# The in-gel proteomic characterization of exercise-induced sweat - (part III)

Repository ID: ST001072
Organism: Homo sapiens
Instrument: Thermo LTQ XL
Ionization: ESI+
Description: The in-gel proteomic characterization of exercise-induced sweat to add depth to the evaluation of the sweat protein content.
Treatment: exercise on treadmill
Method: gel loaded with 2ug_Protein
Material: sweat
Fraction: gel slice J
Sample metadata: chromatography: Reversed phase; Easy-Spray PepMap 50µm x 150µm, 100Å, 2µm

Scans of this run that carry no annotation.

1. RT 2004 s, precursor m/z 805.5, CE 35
788.6:100 787.7:79 786.8:12 772.7:6 749.4:18 748.4:6 741.6:10 739.3:6 712.7:8 712.0:10 706.7:4 557.5:10

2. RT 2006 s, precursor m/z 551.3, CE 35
534.4:100 533.4:48 532.5:8 523.3:31 522.2:6 516.3:15 515.3:8 506.3:14 438.3:12 437.3:10 363.2:7 347.3:8 324.2:7 252.2:20

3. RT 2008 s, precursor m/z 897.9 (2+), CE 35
1348.6:9 1330.6:14 1087.5:11 1018.5:16 1003.7:12 1001.5:12 1000.5:41 880.3:28 778.5:25 777.5:100 691.5:10 690.5:36 633.4:11 447.3:23

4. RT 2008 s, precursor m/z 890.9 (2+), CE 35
1018.4:17 1000.5:39 876.7:24 873.7:81 872.8:100 872.0:27 855.6:23 778.6:16 777.5:36 763.5:87 690.5:42 676.5:27 447.3:22 433.3:17

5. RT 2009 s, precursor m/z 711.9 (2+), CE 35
1024.9:8 953.8:18 855.7:7 854.7:46 742.5:13 741.6:100 682.3:16 654.4:7 606.1:18 569.3:23 548.6:11 470.2:12 357.2:7 328.3:11

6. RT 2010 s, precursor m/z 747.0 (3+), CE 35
1091.8:34 1047.7:38 1047.0:44 1012.0:35 976.4:42 919.7:47 919.0:33 862.7:55 735.8:31 730.5:31 729.5:100 724.9:49 575.2:77 454.0:34

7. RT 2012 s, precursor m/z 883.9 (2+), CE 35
1348.7:20 1330.7:21 1087.5:15 1018.5:22 1000.5:40 866.6:43 865.9:69 862.6:33 777.5:81 749.4:100 690.5:34 662.5:27 447.3:23 419.4:21

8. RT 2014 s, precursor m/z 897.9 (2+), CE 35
1348.7:10 1330.6:15 1087.5:12 1018.4:16 1003.7:11 1000.5:41 880.2:24 872.6:7 869.5:7 777.5:100 774.4:7 690.5:35 633.5:12 447.3:19

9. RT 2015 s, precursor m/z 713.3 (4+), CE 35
1038.7:24 899.9:20 870.5:69 864.4:23 861.5:19 813.8:100 748.4:42 742.6:21 640.6:53 588.4:22 569.5:63 519.9:30 470.4:41 357.3:37

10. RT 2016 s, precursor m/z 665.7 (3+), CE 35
877.7:8 877.0:10 792.3:100 712.3:51 528.5:12 395.1:6 367.2:5

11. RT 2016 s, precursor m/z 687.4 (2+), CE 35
1140.8:8 1012.7:100 802.7:12 674.7:5 669.4:15 668.5:6 667.4:8 587.0:8 560.3:10 507.0:11 362.1:11 344.2:5 234.3:4

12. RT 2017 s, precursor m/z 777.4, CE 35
760.5:74 759.4:100 747.5:8 742.4:20 741.4:18 733.5:13 716.5:11 715.5:13 633.5:34 586.3:15 585.3:8 447.3:25 390.3:10 276.3:11

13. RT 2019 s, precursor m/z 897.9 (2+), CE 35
1348.6:12 1330.6:17 1087.6:11 1018.5:16 1003.7:11 1000.5:43 880.2:22 872.6:7 869.4:7 777.5:100 774.4:7 690.5:36 633.5:10 447.3:20

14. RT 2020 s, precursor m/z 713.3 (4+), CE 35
1061.8:34 900.2:38 870.5:74 864.7:38 855.7:37 813.8:100 748.5:37 742.6:79 741.6:51 640.5:57 569.4:81 520.1:42 470.4:48 357.3:44

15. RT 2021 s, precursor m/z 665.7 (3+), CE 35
877.7:7 877.1:9 792.3:100 783.7:5 712.3:50 528.6:10 395.1:5 367.2:5

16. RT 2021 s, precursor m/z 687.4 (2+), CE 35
1140.7:6 1012.7:100 802.6:14 669.6:11 667.4:6 587.0:7 572.3:4 560.5:8 506.9:10 362.1:10 347.3:4

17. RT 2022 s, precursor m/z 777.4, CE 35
760.5:72 759.5:100 747.5:9 742.5:20 741.5:18 733.5:10 716.5:10 715.6:17 633.5:34 586.3:11 585.4:9 447.3:26 390.4:8 276.2:11

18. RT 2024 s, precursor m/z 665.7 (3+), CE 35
877.3:17 792.3:100 783.7:4 712.3:51 528.6:13 395.0:5 367.3:6

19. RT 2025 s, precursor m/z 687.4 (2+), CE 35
1140.7:5 1012.7:100 802.6:13 669.5:12 668.5:5 667.4:8 587.0:10 560.5:9 507.0:10 362.1:11 344.2:5 234.1:5

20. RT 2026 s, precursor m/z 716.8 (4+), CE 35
953.3:28 907.2:22 875.1:30 868.7:100 868.0:58 859.8:24 818.5:58 762.5:28 708.4:30 699.3:54 653.5:26 635.9:46 569.4:26 357.5:23

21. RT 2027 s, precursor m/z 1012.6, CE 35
995.8:24 994.8:42 993.9:40 866.6:20 849.6:17 779.5:41 762.6:30 666.5:100 649.5:39 638.4:21 567.4:19 560.4:23 550.3:32 453.4:24

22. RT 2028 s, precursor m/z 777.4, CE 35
760.5:79 759.6:100 758.9:18 742.5:20 741.5:18 733.4:15 716.6:9 715.5:16 690.6:8 633.5:36 586.3:14 447.3:27 390.4:9 276.2:12

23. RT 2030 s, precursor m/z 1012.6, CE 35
995.8:22 994.7:57 993.8:39 866.6:20 802.5:17 779.6:42 762.6:24 666.4:100 649.3:47 638.5:23 567.4:16 560.4:27 550.2:35 453.4:25

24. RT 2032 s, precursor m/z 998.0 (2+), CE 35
1423.0:19 1210.9:16 1123.5:13 1096.9:16 1095.8:36 1024.6:17 980.8:51 953.7:17 877.2:14 854.6:31 792.2:17 742.5:26 741.5:100 712.2:12

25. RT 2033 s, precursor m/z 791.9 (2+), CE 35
1095.8:13 1024.8:9 953.7:17 854.7:40 774.6:53 773.7:22 742.6:13 741.6:100 729.4:10 712.4:12 663.5:11 613.3:11 606.0:12 548.5:10

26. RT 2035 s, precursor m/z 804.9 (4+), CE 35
985.3:100 961.6:44 942.0:54 908.2:27 870.6:28 788.6:67 787.7:54 786.7:36 749.3:48 741.5:41 739.2:27 712.7:21 712.1:58 706.7:27

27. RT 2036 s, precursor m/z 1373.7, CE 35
1356.8:55 1355.8:100 1355.0:32 1338.0:24 1229.7:34 1140.7:36 1123.7:31 1122.6:34 1027.6:32 1012.7:53 1010.7:47 1009.7:30 992.6:23 560.5:30

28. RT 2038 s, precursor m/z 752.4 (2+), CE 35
1243.8:14 742.8:4 735.5:6 734.4:8 733.4:4 724.4:8 622.4:100 613.4:5 598.3:6

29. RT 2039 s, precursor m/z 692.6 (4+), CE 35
936.4:75 897.7:19 885.7:44 850.4:90 800.9:100 744.3:96 708.7:31 675.4:30 674.3:33 659.1:19 585.0:35 576.2:19 535.5:25 500.1:29

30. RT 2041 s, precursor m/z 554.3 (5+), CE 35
800.6:26 744.7:26 744.0:44 659.2:35 646.4:44 641.7:24 624.7:100 585.1:30 536.2:41 535.4:29 534.2:44 526.6:41 496.6:25 449.5:51

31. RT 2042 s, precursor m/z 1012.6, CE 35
995.7:30 994.8:50 994.0:49 866.7:21 802.5:19 779.6:44 762.7:35 666.5:100 649.4:51 638.4:23 567.5:19 560.5:28 550.4:34 453.4:30

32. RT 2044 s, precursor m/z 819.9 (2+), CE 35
1265.9:15 1264.8:63 1151.7:31 1038.7:22 909.7:11 802.7:17 801.6:32 797.1:9 746.6:100 738.3:18 737.6:31 705.3:10 576.4:8 567.6:10

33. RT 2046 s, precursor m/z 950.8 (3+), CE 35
1304.7:24 1285.0:43 1247.9:49 1220.4:65 1219.7:100 1112.9:33 1038.6:98 939.0:34 906.9:24 870.5:98 857.1:37 851.3:29 813.7:66 357.3:34

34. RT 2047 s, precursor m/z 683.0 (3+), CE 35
973.1:7 967.9:8 903.4:100 894.9:10 846.3:15 789.8:68 716.2:27 707.3:5 671.9:6 671.1:5 651.6:14 616.3:7 559.6:12 470.3:4

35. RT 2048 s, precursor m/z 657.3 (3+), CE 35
770.7:19 761.8:48 712.1:100 648.1:12 645.4:18 640.6:30 640.0:35 639.3:44 623.4:19 566.5:13 563.2:12 473.3:14 427.9:13 366.2:20

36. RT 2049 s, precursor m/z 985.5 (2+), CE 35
1423.1:8 969.6:11 968.5:11 967.6:43 963.0:8 957.7:6 944.5:7 857.7:9 854.6:15 853.6:6 818.5:7 767.7:7 712.9:19 712.1:100

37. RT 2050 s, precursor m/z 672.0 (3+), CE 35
887.2:5 886.5:15 801.6:100 800.4:5 712.2:34 654.4:12 653.4:10 599.7:7 542.4:4 534.8:7 413.1:6 395.1:8 367.3:6

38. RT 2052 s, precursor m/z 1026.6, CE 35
1008.6:23 862.4:41 767.5:31 749.4:100 731.4:19 722.4:28 699.3:25 654.3:22 636.3:55 618.3:22 586.2:30 507.2:20 439.2:17 394.3:15

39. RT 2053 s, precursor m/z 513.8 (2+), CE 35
716.6:51 698.6:5 615.5:5 504.9:100 311.2:14 283.1:15

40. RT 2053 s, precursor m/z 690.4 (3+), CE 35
962.3:66 953.2:20 905.7:48 841.1:33 790.7:34 788.6:41 726.7:42 717.6:55 677.1:100 668.1:30 641.4:52 618.5:23 584.8:41 490.4:27

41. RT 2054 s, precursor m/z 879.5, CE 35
861.7:70 715.5:61 620.3:40 602.3:100 592.3:21 584.3:27 575.3:32 552.5:33 507.2:47 489.2:46 471.2:24 439.4:30 373.4:20 360.1:22

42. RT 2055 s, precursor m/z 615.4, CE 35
597.5:10 579.5:6 502.6:9 469.3:16 441.3:25 373.4:66 356.1:100 338.2:5 311.0:9 260.2:28 243.1:66 242.3:12 215.2:13

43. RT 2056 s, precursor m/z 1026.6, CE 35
1008.7:20 862.5:41 767.5:34 749.5:100 731.4:17 722.4:28 699.6:20 654.3:20 636.3:52 618.3:19 586.4:28 552.3:14 507.2:22 394.2:18

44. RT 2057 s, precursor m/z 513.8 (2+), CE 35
716.6:51 698.6:5 615.5:4 504.9:100 311.2:14 283.2:15

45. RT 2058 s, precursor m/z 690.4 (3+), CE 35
962.3:67 953.4:22 905.7:46 841.2:50 790.5:23 788.5:43 726.6:51 717.6:62 677.1:100 668.1:25 641.6:68 618.4:24 584.9:43 490.3:30

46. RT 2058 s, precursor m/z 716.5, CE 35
672.5:20 570.3:19 552.3:49 542.4:14 502.4:35 457.2:100 439.2:52 429.2:21 421.2:15 373.4:33 344.2:77 326.1:13 260.2:18 215.0:20

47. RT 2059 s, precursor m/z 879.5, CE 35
861.6:75 715.4:70 620.3:43 602.3:100 592.4:28 584.3:27 575.4:28 552.4:35 507.3:54 489.3:45 471.3:24 439.3:32 373.4:23 360.1:20

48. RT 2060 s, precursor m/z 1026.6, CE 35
1008.7:27 862.6:41 767.4:35 749.4:100 731.3:19 722.4:23 699.4:26 654.3:22 636.3:56 618.3:19 586.3:31 552.3:17 507.3:19 394.2:17

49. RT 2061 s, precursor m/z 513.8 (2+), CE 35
716.5:52 698.6:5 615.5:4 505.0:100 311.1:14 283.2:16

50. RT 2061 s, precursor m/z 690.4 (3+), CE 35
962.3:86 905.7:59 841.1:55 790.7:48 788.6:55 726.7:57 717.6:82 677.6:39 676.9:100 667.9:30 641.8:88 618.5:34 585.0:69 490.4:38

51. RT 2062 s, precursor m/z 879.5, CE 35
861.6:87 860.6:19 715.4:66 620.5:33 602.3:100 592.3:24 584.3:29 575.4:28 552.3:36 507.2:56 489.2:43 471.2:27 439.2:34 373.2:21

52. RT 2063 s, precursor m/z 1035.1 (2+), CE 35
1810.0:25 1580.0:31 1452.9:34 1451.9:76 1402.0:27 1400.9:59 1353.9:24 1352.8:51 1281.8:56 1168.8:61 1017.5:25 901.6:33 788.6:25 669.4:100

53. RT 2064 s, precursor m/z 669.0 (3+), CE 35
1173.6:38 1102.6:45 1018.6:33 903.6:30 874.5:86 842.7:35 832.6:52 777.2:46 720.5:34 719.5:100 590.4:97 566.6:51 453.4:40 452.5:68

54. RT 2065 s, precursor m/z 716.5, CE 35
672.5:21 570.4:21 552.3:52 542.4:15 502.4:39 484.4:15 457.3:100 439.2:59 429.4:17 373.3:32 344.2:80 326.2:16 260.2:20 215.0:23

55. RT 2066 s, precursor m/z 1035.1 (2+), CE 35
1810.1:27 1453.0:31 1451.9:76 1401.9:25 1400.9:55 1353.9:25 1352.9:53 1281.8:48 1168.7:54 1069.6:22 1017.5:39 901.7:25 788.6:23 669.5:100

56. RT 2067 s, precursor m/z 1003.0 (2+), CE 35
1416.8:14 1415.8:30 1132.8:24 1131.8:48 1103.7:32 1102.6:95 985.5:21 973.4:17 904.6:34 903.6:100 875.6:18 874.5:79 759.4:13 590.4:33

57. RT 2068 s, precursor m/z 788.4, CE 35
770.6:100 642.4:32 624.4:86 618.4:27 601.4:28 600.5:24 529.3:46 526.4:22 511.2:95 496.3:19 493.3:20 490.4:49 383.2:21 382.3:20

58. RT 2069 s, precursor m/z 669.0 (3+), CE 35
1173.6:33 1102.7:44 1018.6:30 916.4:25 903.6:24 874.5:77 842.7:37 832.5:46 777.2:40 719.4:100 590.4:89 566.6:42 453.2:47 452.3:43

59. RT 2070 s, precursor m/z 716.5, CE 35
672.5:21 570.3:20 552.3:51 542.4:17 502.4:37 484.4:17 457.2:100 439.2:59 429.4:20 373.3:38 344.2:83 326.2:15 260.2:23 215.0:21

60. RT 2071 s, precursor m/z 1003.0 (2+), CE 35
1416.9:15 1415.8:27 1132.8:22 1131.7:53 1103.7:30 1102.7:94 986.4:13 985.5:23 973.3:16 904.6:32 903.6:100 875.6:16 874.6:70 590.4:31

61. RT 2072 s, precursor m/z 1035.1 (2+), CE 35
1810.2:35 1580.0:25 1452.9:32 1451.9:64 1401.9:28 1400.9:53 1352.9:37 1282.9:22 1281.8:53 1168.8:51 1017.9:33 901.6:25 788.6:24 669.5:100

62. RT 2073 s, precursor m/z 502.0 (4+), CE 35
688.4:6 624.1:15 566.6:7 484.4:100 483.4:98 474.4:10 473.4:47 472.5:7 471.3:22 466.3:9 457.3:16 260.3:10 228.2:6 211.1:6

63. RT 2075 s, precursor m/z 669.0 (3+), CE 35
1173.6:34 1102.6:49 1018.6:35 903.6:31 874.5:85 842.7:37 832.6:52 777.1:42 719.5:100 597.5:25 590.4:91 566.4:42 453.4:40 452.5:62

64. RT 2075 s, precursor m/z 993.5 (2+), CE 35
1245.6:8 1227.4:16 1132.4:11 1114.6:22 1095.9:7 1024.8:7 1015.4:11 975.8:13 944.3:8 872.5:9 854.7:44 787.5:38 741.6:100 712.1:29

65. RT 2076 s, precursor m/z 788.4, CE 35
770.6:100 742.6:25 741.6:70 712.3:45 642.5:26 624.5:87 618.4:25 601.5:28 600.4:26 529.3:48 526.3:26 511.3:95 490.4:42 383.2:23

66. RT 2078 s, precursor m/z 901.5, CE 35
883.7:100 882.6:18 755.4:22 737.5:47 720.5:16 717.7:46 642.4:37 638.3:17 624.4:65 618.4:20 601.4:21 600.4:18 490.3:38 397.3:25

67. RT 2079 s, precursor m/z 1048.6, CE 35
1030.8:7 1004.7:5 920.6:100 807.6:5 676.5:6

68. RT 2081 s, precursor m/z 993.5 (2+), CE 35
1245.4:10 1227.4:16 1132.5:12 1114.4:23 1095.9:7 1024.8:7 1015.5:10 975.9:12 944.4:8 872.7:10 854.7:44 787.6:35 741.6:100 712.1:29

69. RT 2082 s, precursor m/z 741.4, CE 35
724.6:100 723.8:46 707.7:18 706.7:12 690.5:5 681.6:19 664.6:11 585.5:6 584.4:6 567.4:10 531.4:5 514.4:5 471.3:8 453.3:8

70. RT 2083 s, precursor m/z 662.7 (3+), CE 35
872.7:5 854.7:4 787.6:100 741.5:15 711.9:33 645.4:6 606.0:4 413.2:5 395.2:8 371.3:4

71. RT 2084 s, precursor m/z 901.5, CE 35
883.6:100 882.7:22 737.5:48 720.4:16 717.6:43 642.5:35 624.5:60 618.4:20 601.4:21 600.5:18 510.4:18 496.3:16 490.3:37 397.1:20

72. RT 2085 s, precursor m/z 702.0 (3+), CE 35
1041.8:5 1040.8:7 976.9:4 932.2:12 931.6:10 903.5:5 847.6:4 846.8:100 741.6:7 712.2:7 690.2:4 684.4:9 395.1:4

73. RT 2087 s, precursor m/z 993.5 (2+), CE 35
1227.5:14 1132.5:10 1114.4:20 1015.4:12 976.1:17 944.3:9 872.6:7 855.7:10 854.7:38 788.1:12 787.5:31 742.6:17 741.6:100 712.2:32

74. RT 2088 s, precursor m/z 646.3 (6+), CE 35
741.6:11 727.4:10 713.3:15 712.3:100 703.3:10 693.5:38 689.9:22 606.3:36 548.5:11 513.7:8 512.9:16 477.5:8 475.2:35 371.3:7

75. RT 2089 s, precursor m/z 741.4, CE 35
724.5:100 723.7:40 707.5:19 706.5:12 681.5:17 664.5:9 585.5:5 584.4:5 567.4:10 550.4:4 531.4:5 514.4:6 471.4:6 453.4:8

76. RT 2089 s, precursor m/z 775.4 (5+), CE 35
989.0:13 904.7:10 866.5:21 862.0:85 742.6:13 741.6:45 737.8:10 727.4:35 723.8:54 712.7:82 712.0:100 693.4:22 689.8:42 371.4:14

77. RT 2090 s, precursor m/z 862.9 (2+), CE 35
1464.8:8 1312.9:23 1254.6:100 1236.6:35 1152.7:31 1141.7:25 1123.5:28 1024.5:11 1012.6:6 657.0:9 584.5:24 471.3:71 454.4:6 339.2:6

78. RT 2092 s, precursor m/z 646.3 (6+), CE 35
779.7:16 741.5:20 737.6:17 727.5:17 712.7:86 712.1:100 703.0:21 693.5:57 689.9:50 606.3:72 548.6:27 512.9:19 475.3:71 371.4:18

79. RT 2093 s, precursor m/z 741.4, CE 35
724.6:100 723.6:40 707.6:20 706.6:9 681.5:18 664.6:10 585.5:5 584.4:6 567.3:10 531.4:5 514.3:6 471.4:5 453.4:7 386.3:5

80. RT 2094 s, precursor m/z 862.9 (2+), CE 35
1464.9:6 1312.8:26 1254.6:100 1236.6:33 1152.8:32 1141.6:23 1123.5:25 1024.4:12 844.7:8 817.7:6 656.9:7 584.5:21 471.3:65 339.4:6

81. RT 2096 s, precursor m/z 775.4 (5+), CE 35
1007.6:14 976.8:15 904.7:13 866.3:17 862.0:75 742.6:13 741.6:38 727.4:41 723.8:48 712.7:80 712.0:100 693.5:26 689.9:31 371.4:13

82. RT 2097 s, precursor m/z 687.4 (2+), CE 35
1140.7:7 1012.7:100 802.6:13 796.6:7 671.5:5 670.2:7 669.4:25 667.4:8 587.0:9 560.6:11 507.0:12 362.1:10 343.8:5 234.2:5

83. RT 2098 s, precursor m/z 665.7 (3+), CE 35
877.3:23 860.4:14 792.1:100 712.0:32 649.4:15 648.4:53 647.5:52 638.6:24 637.5:13 565.6:15 552.5:14 536.5:14 483.3:14 466.4:18

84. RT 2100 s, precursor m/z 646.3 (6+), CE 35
1001.4:23 712.7:37 712.1:34 690.0:26 666.0:23 630.4:48 629.4:100 628.3:57 600.1:23 577.9:22 573.5:21 548.7:67 475.1:25 289.2:21

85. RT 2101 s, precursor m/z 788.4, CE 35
770.5:100 741.6:47 712.1:25 642.4:30 624.4:89 618.4:24 606.3:34 601.5:26 600.4:27 529.2:48 526.4:24 511.3:97 496.3:24 490.4:41

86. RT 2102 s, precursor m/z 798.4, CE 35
781.5:11 780.6:13 770.5:27 753.5:5 669.5:100

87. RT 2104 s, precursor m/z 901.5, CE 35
883.7:100 882.8:37 755.4:21 737.5:38 720.5:17 717.5:46 642.6:24 624.4:57 618.4:18 601.6:18 600.6:17 496.3:17 490.4:31 397.3:16

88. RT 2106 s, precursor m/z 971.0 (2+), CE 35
1548.9:19 1121.7:19 1120.6:61 1063.6:30 991.6:26 953.8:33 950.4:27 905.3:100 897.2:22 896.5:58 879.6:19 878.5:59 848.7:67 840.0:39

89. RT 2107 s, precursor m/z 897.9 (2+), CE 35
1330.6:9 1018.5:11 1003.7:8 1000.5:26 880.7:8 880.1:16 869.6:42 799.5:12 798.5:100 777.6:65 690.5:23 669.5:34 633.5:8 447.4:13

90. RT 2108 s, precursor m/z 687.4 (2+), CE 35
1140.5:4 1012.8:100 802.7:12 678.7:5 670.5:6 669.5:23 668.5:12 667.4:6 587.0:9 572.5:4 560.5:7 506.9:13 362.3:10 344.1:6

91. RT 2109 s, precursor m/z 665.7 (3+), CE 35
877.8:18 843.8:9 793.1:55 792.3:100 713.2:9 712.4:72 656.8:8 649.4:30 648.4:42 647.4:38 637.7:10 483.2:8 453.8:11 367.3:8
